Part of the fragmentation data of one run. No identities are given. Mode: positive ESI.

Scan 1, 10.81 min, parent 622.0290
ProductMz,Abund
140.038,37
165.943,38
184.075,36
227.926,65
241.048,31
243.941,38
247.933,37
254.923,45
274.947,39
287.948,45
289.943,32
310.308,49
339.181,39
349.966,41
393.968,72
432.759,38
455.988,36
478.000,64
540.008,122
558.029,38
579.344,35
581.340,38
583.455,31
618.480,201
619.399,32
619.491,99
620.499,42
622.030,1000

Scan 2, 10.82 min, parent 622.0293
ProductMz,Abund
123.997,29
186.959,39
189.007,33
212.913,52
227.927,31
245.935,47
246.922,48
247.931,35
266.926,31
269.937,45
274.936,34
287.953,29
289.945,60
301.086,29
311.947,32
329.951,40
331.954,59
351.962,32
393.970,48
415.968,29
475.994,29
477.990,39
540.007,135
558.018,46
583.478,28
618.478,119
619.423,42
622.028,1000

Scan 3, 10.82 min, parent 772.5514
ProductMz,Abund
86.097,29
124.999,64
184.074,1000
185.076,30
754.539,266
755.541,130
756.557,29
768.590,26
769.596,21

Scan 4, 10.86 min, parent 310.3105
ProductMz,Abund
83.085,177
93.070,68
97.064,77
97.101,159
100.074,91
104.108,68
111.119,68
121.104,114
124.120,86
125.097,177
133.101,151
134.073,82
143.142,88
149.131,67
153.153,77
161.099,70
170.191,96
181.053,68
184.168,81
193.194,74
197.190,77
218.153,88
227.229,67
245.145,68
263.143,79
268.077,79
293.288,214
310.313,1000

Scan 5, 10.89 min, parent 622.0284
ProductMz,Abund
145.020,34
162.965,30
185.984,48
186.968,33
202.982,34
229.923,43
247.932,51
274.933,56
289.941,57
290.934,45
291.943,49
311.949,41
323.119,30
329.961,49
331.945,52
349.966,36
351.958,37
393.975,83
477.991,41
506.370,30
540.014,47
558.024,31
601.436,32
618.480,143
619.429,55
619.484,77
620.418,37
622.030,1000

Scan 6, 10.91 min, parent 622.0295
ProductMz,Abund
168.978,42
187.151,26
188.153,29
203.020,28
211.122,26
212.918,37
229.923,45
243.942,39
269.935,52
287.943,27
289.942,28
331.962,26
334.105,27
335.150,28
349.977,28
353.960,28
393.970,32
455.991,29
477.994,46
540.005,109
558.029,40
579.353,28
599.360,33
618.484,44
619.481,69
620.339,40
620.486,33
622.030,1000

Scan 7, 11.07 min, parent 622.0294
ProductMz,Abund
123.042,36
171.011,37
174.987,50
184.071,45
213.022,43
227.926,74
228.907,62
229.921,43
244.924,40
249.095,41
251.047,37
267.943,66
287.949,49
291.158,35
304.229,42
311.945,39
329.166,35
329.961,42
333.951,57
340.120,42
352.944,40
540.002,115
581.363,34
600.464,50
618.482,89
619.435,57
619.474,57
622.033,1000

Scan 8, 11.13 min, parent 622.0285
ProductMz,Abund
172.991,28
180.979,24
186.966,51
227.927,29
244.924,30
245.938,30
252.925,32
254.928,32
269.934,36
287.946,38
296.130,27
320.109,27
393.972,35
407.161,30
413.967,25
455.992,33
475.996,55
477.997,57
540.003,73
563.378,28
565.215,31
579.309,29
579.345,68
580.348,32
618.468,56
619.486,126
620.495,25
622.031,1000

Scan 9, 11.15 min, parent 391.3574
ProductMz,Abund
91.057,77
93.070,81
95.087,79
97.105,94
101.058,56
109.094,73
113.099,67
123.114,60
137.141,82
145.105,62
151.144,64
179.181,54
183.116,66
184.072,554
185.134,54
189.009,79
191.180,60
201.026,64
206.058,56
211.992,62
251.204,54
295.101,62
309.703,79
321.286,137
331.138,62
356.763,64
389.775,54
391.358,1000

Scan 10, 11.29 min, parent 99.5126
ProductMz,Abund
78.999,124
79.997,79
88.006,564
89.003,135
97.009,1000
98.008,125

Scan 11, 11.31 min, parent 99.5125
ProductMz,Abund
79.000,107
81.070,43
83.998,39
85.991,37
88.004,388
89.004,60
93.081,32
97.010,1000
97.088,32
98.008,225

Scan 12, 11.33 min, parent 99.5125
ProductMz,Abund
78.999,156
83.997,141
84.996,53
88.004,798
88.105,53
89.002,166
92.948,43
93.005,43
96.956,22
97.011,1000
97.077,61
98.007,267

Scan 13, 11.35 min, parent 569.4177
ProductMz,Abund
81.069,20
83.086,21
95.085,16
97.069,13
109.101,17
115.075,12
119.086,13
123.115,15
133.098,16
137.134,13
145.101,12
151.151,18
184.074,23
245.226,13
267.267,26
279.231,16
280.237,21
285.280,26
286.286,15
299.257,18
478.331,20
503.146,21
519.421,17
533.453,20
555.456,23
566.342,23
566.454,14
569.418,1000

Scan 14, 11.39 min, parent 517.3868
ProductMz,Abund
83.087,27
95.087,38
99.044,41
121.065,27
175.147,28
219.137,181
220.138,28
223.169,28
237.147,253
239.162,291
245.152,91
247.169,49
249.186,32
265.177,127
267.198,60
273.183,102
291.162,31
295.227,95
303.226,95
321.242,687
322.244,103
467.393,34
485.401,34
501.390,104
503.408,103
504.417,29
515.375,147
517.387,1000

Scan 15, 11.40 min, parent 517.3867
ProductMz,Abund
81.068,47
87.043,49
95.085,70
97.105,45
109.104,49
137.057,52
184.076,57
219.138,176
220.141,68
221.144,40
223.172,45
235.136,59
237.145,245
239.163,204
240.166,66
245.155,73
265.178,50
273.179,72
303.237,76
304.238,46
321.241,522
322.249,140
391.357,48
502.400,53
503.411,123
504.416,40
515.373,231
517.387,1000

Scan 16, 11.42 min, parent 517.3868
ProductMz,Abund
83.087,168
85.028,105
91.037,69
95.085,74
149.139,84
151.148,89
181.105,69
184.069,115
220.179,97
235.125,92
239.163,255
278.113,71
279.227,92
293.203,86
303.227,150
315.278,103
321.240,333
467.390,141
481.282,76
485.410,118
487.113,73
498.440,97
501.390,152
502.391,73
503.409,349
515.274,92
515.367,128
517.387,1000

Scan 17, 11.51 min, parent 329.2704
ProductMz,Abund
78.043,78
86.089,57
87.099,76
98.986,127
115.004,63
121.094,78
125.000,141
137.058,65
140.986,71
181.159,71
184.075,1000
185.079,84
192.004,70
217.162,63
236.236,698
237.244,63
239.261,62
263.893,145
264.271,274
266.074,70
267.185,75
269.104,65
270.052,60
282.280,60
285.282,60
292.153,62
295.271,63
304.206,63

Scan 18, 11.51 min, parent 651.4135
ProductMz,Abund
140.985,70
165.018,63
170.998,83
172.990,82
184.072,279
185.009,117
185.050,71
187.007,97
189.005,306
191.005,77
213.044,67
271.072,67
279.232,98
329.112,79
335.147,68
337.137,64
371.175,473
373.166,94
389.191,118
391.198,475
391.357,103
392.208,67
393.198,160
559.476,67
577.486,194
649.341,64
649.401,67
651.415,1000

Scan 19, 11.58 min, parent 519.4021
ProductMz,Abund
81.070,85
131.085,70
159.119,67
163.111,67
173.127,159
175.149,67
179.143,81
184.066,101
221.154,75
227.189,76
239.162,777
303.229,82
377.277,94
378.278,112
391.353,97
451.392,82
467.390,127
469.404,129
485.404,125
487.424,110
488.414,65
503.412,529
504.402,101
505.419,317
506.429,94
517.349,81
517.387,129
519.401,1000

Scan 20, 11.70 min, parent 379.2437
ProductMz,Abund
86.097,55
107.088,23
124.998,56
140.988,30
165.026,24
184.017,24
184.074,1000
185.079,124
193.036,22
206.191,49
222.965,41
230.102,22
231.937,22
236.241,26
250.097,25
251.124,217
252.121,77
260.236,53
272.988,25
274.989,27
276.002,23
318.178,67
320.169,31
335.690,23
370.237,195
370.737,62
371.239,65
379.242,186

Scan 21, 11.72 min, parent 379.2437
ProductMz,Abund
81.070,39
86.097,35
97.101,24
125.000,51
143.000,25
178.160,28
184.074,1000
185.075,44
186.077,24
192.173,29
218.196,30
220.206,35
224.960,52
246.221,49
251.124,247
252.126,76
260.238,116
261.243,41
272.989,56
274.002,52
275.993,27
276.122,29
318.171,76
370.237,183
370.742,83
371.239,78
371.742,41
379.243,173

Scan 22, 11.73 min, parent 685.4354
ProductMz,Abund
99.083,22
123.117,23
136.118,20
173.997,22
177.112,23
178.833,26
184.074,255
185.074,63
195.011,21
195.138,20
225.042,27
230.831,20
239.105,43
245.143,22
256.845,20
295.155,21
335.218,37
345.122,26
373.183,22
390.357,20
410.275,24
446.126,48
496.328,22
611.405,26
654.438,21
665.501,24
681.915,32
685.436,1000

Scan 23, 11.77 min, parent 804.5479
ProductMz,Abund
86.096,20
125.000,78
184.073,1000
185.077,81
186.078,24
283.998,28
301.140,58
413.267,937
414.271,204
415.276,36
782.569,160
783.572,127
784.575,31
801.685,20

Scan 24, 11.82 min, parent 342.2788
ProductMz,Abund
77.006,57
81.071,53
82.064,62
85.073,87
98.105,67
125.003,149
139.107,104
155.142,82
167.980,52
172.989,57
184.074,1000
184.113,65
185.077,62
193.089,80
209.081,50
220.994,55
223.169,125
229.055,45
237.038,47
240.237,82
242.112,53
260.077,48
262.255,905
264.243,70
297.113,47
318.182,55
340.194,57
340.355,227

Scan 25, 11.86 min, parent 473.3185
ProductMz,Abund
95.093,46
105.109,37
147.120,64
171.105,40
173.034,65
184.072,94
211.149,57
216.934,47
249.067,456
250.066,88
279.231,38
305.089,40
305.130,562
306.133,164
314.096,49
361.148,77
361.195,1000
362.197,98
408.234,38
410.342,45
414.752,40
417.256,743
418.257,184
420.249,38
471.229,109
471.358,65
471.403,38
473.318,578

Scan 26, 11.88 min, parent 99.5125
ProductMz,Abund
78.999,358
87.924,66
88.004,624
89.004,142
97.010,1000
98.008,253

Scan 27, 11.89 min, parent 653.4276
ProductMz,Abund
131.001,47
143.000,46
158.993,60
167.011,47
167.037,38
170.996,40
173.011,88
174.993,48
184.074,57
185.011,63
189.007,79
199.026,39
203.026,63
215.059,38
262.035,81
281.254,62
299.262,46
317.267,76
371.172,136
373.190,135
389.186,186
391.199,1000
392.203,224
393.197,369
394.200,89
395.197,66
651.412,166
653.426,366

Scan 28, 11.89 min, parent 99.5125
ProductMz,Abund
78.999,249
83.997,45
88.004,639
89.002,122
93.001,64
97.009,1000
98.007,283

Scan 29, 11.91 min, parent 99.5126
ProductMz,Abund
78.998,187
79.997,71
83.996,34
84.946,36
84.995,76
88.005,354
89.003,354
93.001,38
97.010,1000
98.005,250

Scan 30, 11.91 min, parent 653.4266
ProductMz,Abund
140.990,39
143.002,45
170.995,63
173.012,40
174.994,41
189.004,75
198.999,32
199.029,46
201.041,54
203.037,51
213.017,42
229.035,35
231.053,51
262.032,54
301.091,54
371.172,101
373.190,174
375.188,67
388.207,43
389.185,131
390.180,56
391.198,1000
392.202,192
393.197,311
394.209,55
395.194,57
651.414,112
653.429,399

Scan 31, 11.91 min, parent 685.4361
ProductMz,Abund
140.986,15
158.992,18
165.021,14
174.989,24
184.075,257
203.014,14
223.070,23
224.068,15
226.049,15
230.165,15
231.033,16
271.084,14
285.008,15
354.273,16
355.076,25
356.071,16
359.024,17
371.174,24
380.978,14
391.203,25
393.383,14
395.150,17
407.211,15
481.237,15
622.906,15
651.414,30
653.419,54
685.436,1000

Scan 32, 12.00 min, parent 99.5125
ProductMz,Abund
76.931,22
78.998,152
79.996,30
83.994,27
88.005,646
89.002,157
96.884,25
97.009,1000
98.008,285

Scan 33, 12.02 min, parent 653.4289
ProductMz,Abund
112.989,51
130.998,66
170.994,105
174.988,98
184.076,76
189.005,189
190.998,60
199.022,59
201.034,75
202.045,56
229.042,65
270.071,63
281.248,64
299.262,54
371.173,137
372.181,55
373.188,110
374.186,89
375.187,72
388.203,60
389.187,172
391.199,1000
392.201,282
393.194,294
394.207,110
609.391,82
629.408,57
651.407,127

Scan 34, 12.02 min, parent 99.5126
ProductMz,Abund
78.999,163
88.005,961
89.004,31
93.003,42
96.987,52
97.009,1000
98.009,182

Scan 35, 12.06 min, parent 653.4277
ProductMz,Abund
81.071,89
139.037,80
170.997,182
171.028,68
172.989,66
174.989,108
184.076,90
185.011,61
189.002,84
200.997,60
201.044,99
203.021,58
203.037,67
219.033,58
262.038,102
355.179,65
371.170,102
373.190,275
374.203,63
375.175,84
388.199,80
389.181,88
391.200,1000
392.203,240
393.195,394
394.195,66
651.404,110
651.441,58

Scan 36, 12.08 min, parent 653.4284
ProductMz,Abund
149.131,65
170.995,73
172.988,114
173.012,84
184.072,75
203.042,68
213.051,94
215.022,69
229.042,93
230.047,62
245.096,68
281.247,116
283.112,70
315.113,74
371.175,160
373.189,193
389.189,73
391.200,1000
392.204,176
393.194,300
394.203,97
561.494,76
595.355,92
611.398,85
650.447,109
651.424,89
651.510,64
653.421,607

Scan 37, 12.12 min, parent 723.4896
ProductMz,Abund
86.096,25
124.999,55
184.074,1000
185.076,37
251.045,33
327.079,177
383.141,209
384.145,42
439.206,197
440.207,40
495.267,322
496.271,85
551.332,189
552.332,47
607.394,79
608.400,43
663.455,292
664.456,133
665.461,29
685.435,280
686.442,84
721.589,38

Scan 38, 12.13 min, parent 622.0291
ProductMz,Abund
119.083,32
164.961,37
184.078,28
206.972,30
227.922,47
228.907,31
244.924,35
252.925,27
270.979,25
289.943,24
290.931,25
327.954,27
329.958,28
331.963,35
338.238,25
339.251,256
340.251,41
393.968,35
478.996,30
540.007,113
558.000,31
588.511,34
618.487,90
619.431,37
619.491,629
620.417,38
620.498,209
622.034,1000

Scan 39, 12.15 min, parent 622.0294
ProductMz,Abund
119.087,69
163.113,23
167.939,50
168.001,22
184.072,30
223.935,25
227.923,50
247.932,32
268.983,25
269.935,24
291.941,39
292.927,22
321.241,36
331.952,28
339.248,209
340.251,103
431.377,23
455.988,29
457.988,23
477.985,42
540.006,87
558.011,48
587.361,26
618.481,32
619.421,30
619.492,837
620.494,338
622.030,1000

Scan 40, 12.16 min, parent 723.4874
ProductMz,Abund
125.000,73
147.117,21
184.074,1000
185.078,56
251.046,48
327.077,177
328.079,40
383.141,172
439.205,185
440.209,81
495.265,277
496.270,113
551.329,159
552.333,56
607.392,112
608.395,51
663.455,418
664.456,185
665.460,83
685.438,244
686.448,89
721.596,35

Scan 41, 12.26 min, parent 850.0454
ProductMz,Abund
86.097,39
125.001,95
181.081,22
184.074,1000
185.078,35
195.102,28
227.927,24
236.955,26
675.974,53
808.001,369
808.989,38
830.555,20
832.589,105
833.592,95
834.623,58
846.564,26
850.041,53

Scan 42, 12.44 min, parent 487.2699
ProductMz,Abund
83.049,89
117.965,109
123.082,94
159.038,89
169.091,109
177.019,114
179.110,116
180.991,96
203.102,125
203.149,243
219.173,433
221.113,125
236.004,112
254.008,114
259.170,447
260.171,205
270.827,116
282.066,98
320.089,156
336.126,190
341.075,100
364.117,118
371.126,91
406.145,96
479.758,225
480.261,210
485.347,286
487.268,1000

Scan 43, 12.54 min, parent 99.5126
ProductMz,Abund
78.999,229
79.996,74
81.071,25
84.949,24
88.005,425
88.044,22
89.004,29
97.010,1000
97.913,37
98.007,167

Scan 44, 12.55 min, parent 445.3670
ProductMz,Abund
95.086,272
97.101,261
123.080,253
137.059,331
138.065,230
151.077,346
152.086,257
159.074,206
163.078,354
163.110,202
165.096,389
177.090,319
179.107,303
230.067,198
231.138,288
291.167,241
308.318,280
348.301,210
359.028,198
385.350,681
399.366,206
403.351,696
417.371,1000
418.390,389
427.354,712
443.229,455
443.293,241
443.338,261

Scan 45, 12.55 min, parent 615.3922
ProductMz,Abund
116.066,327
169.016,357
174.989,327
185.017,506
186.015,351
195.064,447
199.024,292
205.014,530
207.014,345
209.156,470
227.042,387
233.081,327
240.061,369
249.169,292
265.047,351
267.941,322
279.228,863
311.147,298
320.235,333
335.144,286
335.220,286
337.163,1000
339.168,625
341.160,322
612.380,292
613.402,286
613.517,345
615.383,863

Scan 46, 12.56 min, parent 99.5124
ProductMz,Abund
76.932,25
78.999,131
79.997,24
88.004,346
89.001,50
93.000,31
96.949,35
97.010,1000
98.009,232

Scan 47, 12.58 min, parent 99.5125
ProductMz,Abund
79.000,134
88.006,286
89.003,133
90.886,36
92.950,26
97.009,1000
97.040,31
98.002,71

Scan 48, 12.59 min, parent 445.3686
ProductMz,Abund
105.068,213
123.062,172
131.089,301
137.058,464
138.061,167
139.073,456
151.075,393
165.094,376
165.161,167
166.100,406
167.052,201
169.121,172
175.114,322
184.075,1000
189.009,222
200.024,167
207.099,243
207.140,243
229.169,201
263.211,305
291.234,289
399.358,197
403.356,427
416.363,218
417.378,360
427.384,172
443.296,264
445.366,640

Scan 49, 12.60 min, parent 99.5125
ProductMz,Abund
78.999,437
83.996,170
88.005,520
92.949,175
97.010,1000
97.103,67
97.871,26
97.983,56
98.008,306

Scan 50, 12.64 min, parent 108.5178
ProductMz,Abund
78.998,1000
97.013,364
98.005,414

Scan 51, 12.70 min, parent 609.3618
ProductMz,Abund
132.997,39
139.117,46
140.986,37
143.093,40
159.112,41
170.060,44
173.135,44
183.061,67
204.105,40
209.081,73
225.047,71
236.238,65
244.092,37
307.260,42
335.138,41
337.164,44
339.152,40
343.166,41
363.273,47
420.389,64
433.264,59
591.494,49
591.592,77
599.766,43
606.425,46
606.546,39
607.325,74
609.365,1000

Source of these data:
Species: Homo sapiens
Acquired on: maXis 4G
Study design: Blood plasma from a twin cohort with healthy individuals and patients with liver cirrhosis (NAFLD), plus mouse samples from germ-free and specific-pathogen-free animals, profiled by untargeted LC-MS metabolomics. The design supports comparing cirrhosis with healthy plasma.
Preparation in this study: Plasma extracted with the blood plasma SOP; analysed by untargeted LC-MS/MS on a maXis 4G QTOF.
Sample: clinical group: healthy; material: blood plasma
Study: Nobel twin study blood plasma
MassIVE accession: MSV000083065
